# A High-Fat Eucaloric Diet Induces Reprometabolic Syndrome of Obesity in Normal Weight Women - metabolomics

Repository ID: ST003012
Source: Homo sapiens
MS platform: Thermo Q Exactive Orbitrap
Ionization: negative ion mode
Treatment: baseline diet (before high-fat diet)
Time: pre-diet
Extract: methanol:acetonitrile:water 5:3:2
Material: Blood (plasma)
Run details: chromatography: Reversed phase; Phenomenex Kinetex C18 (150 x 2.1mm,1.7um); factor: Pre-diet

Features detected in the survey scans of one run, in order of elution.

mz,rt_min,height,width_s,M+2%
622.783,1.64,4.8e4,2,-
324.914,1.64,4.1e4,3,-
584.807,1.64,4.0e4,2,-
600.781,1.64,3.8e4,2,-
380.883,1.64,3.2e4,3,-
484.850,1.64,3.0e4,2,-
476.863,1.64,3.0e4,2,-
448.870,1.64,2.9e4,2,-
240.952,1.64,2.8e4,3,-
568.811,1.64,2.7e4,2,-
142.025,1.64,1.6e4,6,-
364.870,1.64,2.2e5,3,-
320.901,1.64,2.2e5,4,-
236.939,1.64,2.0e5,4,-
432.858,1.64,1.3e5,3,-
404.863,1.64,1.2e5,3,-
470.834,1.64,8.5e4,2,-
310.898,1.64,7.6e4,3,-
516.819,1.64,7.1e4,2,-
554.796,1.64,7.1e4,3,-
386.873,1.64,6.8e4,4,-
366.867,1.64,5.7e4,3,-
472.850,1.64,5.0e4,3,-
488.824,1.64,4.4e4,2,-
462.847,1.64,4.3e4,3,-
434.854,1.64,4.3e4,3,-
394.860,1.64,4.1e4,2,-
638.757,1.64,3.8e4,2,-
532.793,1.64,3.2e4,2,-
502.841,1.64,3.2e4,2,-
182.967,1.64,3.1e4,7,-
406.861,1.64,2.5e4,2,-
518.816,1.64,2.4e4,2,-
450.829,1.64,2.4e4,2,-
129.975,1.64,2.4e4,5,-
390.887,1.64,2.2e4,2,-
654.730,1.64,2.0e4,2,-
398.878,1.64,1.3e4,2,-
252.914,1.65,2.3e5,3,-
212.921,1.65,2.2e5,3,-
296.883,1.65,2.0e5,2,-
336.875,1.65,1.9e5,3,-
168.951,1.65,1.5e5,5,-
218.963,1.65,1.4e5,14,-
318.885,1.65,1.3e5,4,-
448.832,1.65,8.7e4,2,-
380.844,1.65,8.6e4,2,-
268.888,1.65,8.4e4,3,-
402.847,1.65,7.9e4,3,-
226.936,1.65,7.4e4,3,-
420.837,1.65,6.9e4,3,-
302.912,1.65,6.3e4,5,-
486.808,1.65,6.2e4,3,-
352.849,1.65,6.1e4,3,-
570.770,1.65,5.3e4,2,-
298.881,1.65,4.2e4,3,-
229.059,1.65,3.9e4,5,-
214.919,1.65,3.5e4,3,-
502.783,1.65,3.5e4,2,-
254.912,1.65,3.3e4,3,-
338.874,1.65,3.1e4,3,-
158.969,1.65,3.1e4,3,-
500.824,1.65,2.8e4,2,-
322.899,1.65,2.6e4,3,-
290.860,1.65,2.4e4,4,-
314.917,1.65,2.2e4,4,-
382.842,1.65,2.0e4,2,-
422.835,1.65,2.0e4,2,-
488.806,1.65,1.9e4,2,-
404.845,1.65,1.8e4,2,-
436.811,1.65,1.7e4,2,-
312.896,1.65,1.7e4,2,-
302.925,1.65,1.4e4,4,-
215.044,1.65,1.4e4,2,-
144.953,1.66,1.6e5,3,-
334.860,1.66,9.8e4,3,-
495.224,1.66,6.4e4,2,-
418.821,1.66,4.0e4,3,-
184.925,1.66,3.4e4,3,-
346.865,1.66,3.4e4,3,-
350.833,1.66,2.9e4,2,-
270.886,1.66,1.7e4,2,-
100.963,1.66,2.1e5,5,-
250.898,1.66,1.6e5,3,-
266.872,1.66,6.5e4,3,-
200.889,1.66,5.7e4,5,-
232.925,1.66,4.9e4,13,-
330.891,1.66,3.9e4,3,-
180.939,1.66,3.3e4,5,-
264.914,1.66,2.8e4,3,-
306.865,1.66,2.6e4,3,-
300.859,1.66,2.6e4,3,-
306.834,1.66,2.6e4,3,-
374.852,1.66,2.0e4,3,-
268.878,1.66,1.7e4,4,-
442.840,1.66,1.5e4,2,-
243.075,1.66,1.5e4,3,-
234.924,1.67,1.6e5,6,-
216.898,1.67,4.7e4,4,-
222.903,1.67,4.2e4,4,-
262.904,1.67,4.1e4,3,-
192.957,1.67,4.0e4,8,-
284.886,1.67,4.0e4,3,-
340.881,1.67,3.5e4,3,-
290.891,1.67,3.4e4,4,-
246.929,1.67,3.1e4,4,-
294.875,1.67,2.0e4,3,-
238.846,1.67,1.9e4,2,-
358.878,1.67,1.8e4,2,-
179.941,1.67,1.8e4,4,-
362.863,1.67,1.6e4,2,-
256.919,1.68,9.4e4,6,-
257.066,1.68,5.8e4,6,-
116.958,1.68,4.7e4,6,-
324.907,1.68,2.5e4,5,-
220.887,1.68,2.4e4,3,-
160.948,1.68,2.4e4,3,-
124.014,1.68,2.4e4,8,-
316.886,1.68,2.2e4,4,-
268.912,1.68,1.9e4,4,-
258.917,1.68,1.3e4,2,-
341.028,1.68,1.0e4,2,-
100.998,1.69,1.0e5,3,-
200.923,1.69,8.5e4,9,-
206.929,1.69,5.9e4,9,-
166.936,1.69,3.3e4,7,-
274.917,1.69,2.3e4,6,-
278.901,1.69,2.2e4,4,-
248.940,1.69,2.1e4,6,-
288.875,1.69,1.7e4,2,-
146.101,1.69,1.2e4,3,-
72.968,1.69,1.0e4,2,-
75.007,1.69,2.3e5,14,-
150.946,1.69,5.9e4,8,-
210.913,1.69,5.7e4,8,-
207.066,1.70,6.6e4,3,-
88.987,1.70,4.5e4,7,-
116.923,1.70,3.8e4,4,-
204.913,1.70,3.3e4,8,-
183.138,1.70,2.3e4,2,-
279.048,1.70,1.5e4,2,-
250.906,1.70,1.1e4,2,-
130.086,1.71,2.1e4,3,-
216.918,1.71,2.0e4,4,-
272.901,1.71,1.5e4,3,-
159.102,1.72,2.3e5,2,-
110.974,1.72,2.5e4,5,-
188.071,1.72,3.4e5,1,-
149.060,1.72,2.7e5,2,-
145.097,1.72,2.1e5,15,-
132.922,1.72,1.5e5,7,-
76.987,1.72,1.4e5,52,-
159.113,1.72,1.4e5,8,-
229.144,1.72,1.2e5,4,-
168.989,1.72,8.4e4,2,-
232.059,1.72,6.9e4,2,-
187.097,1.72,4.3e4,8,-
73.039,1.72,3.4e4,18,-
90.008,1.72,3.0e4,7,-
301.166,1.72,3.0e4,2,-
240.871,1.72,2.8e4,4,-
116.078,1.72,2.2e4,4,-
137.023,1.72,2.0e4,4,-
156.004,1.72,1.7e4,6,-
214.145,1.73,2.6e5,2,-
241.092,1.73,1.4e5,8,-
225.060,1.73,1.2e5,2,-
100.003,1.73,9.8e4,21,-
141.029,1.73,6.8e4,8,-
243.909,1.73,4.6e4,6,-
215.129,1.73,3.5e4,4,-
96.959,1.73,3.4e4,2,-
209.082,1.73,3.1e4,3,-
128.045,1.73,2.5e4,9,-
191.019,1.73,2.2e4,9,-
197.903,1.73,2.1e4,4,-
127.112,1.74,1.2e5,2,-
245.139,1.74,1.0e5,2,-
178.066,1.74,1.0e5,2,-
321.148,1.74,9.5e4,2,-
169.086,1.74,8.6e4,2,-
195.086,1.74,5.5e4,7,-
339.058,1.74,5.1e4,2,-
265.057,1.74,4.9e4,2,-
219.077,1.74,4.3e4,2,-
117.066,1.74,3.9e4,7,-
182.056,1.74,3.3e4,4,-
149.936,1.74,3.2e4,6,-
160.938,1.74,3.2e4,5,-
156.040,1.74,2.9e4,7,-
112.003,1.74,2.8e4,8,-
107.024,1.74,3.4e5,4,-
125.034,1.74,2.9e5,6,-
299.071,1.74,2.6e5,2,-
111.019,1.74,2.1e5,7,-
108.019,1.74,2.0e5,6,-
121.039,1.74,1.7e5,5,-
72.008,1.74,1.7e5,33,-
287.044,1.74,1.7e5,2,-
131.081,1.74,1.6e5,9,-
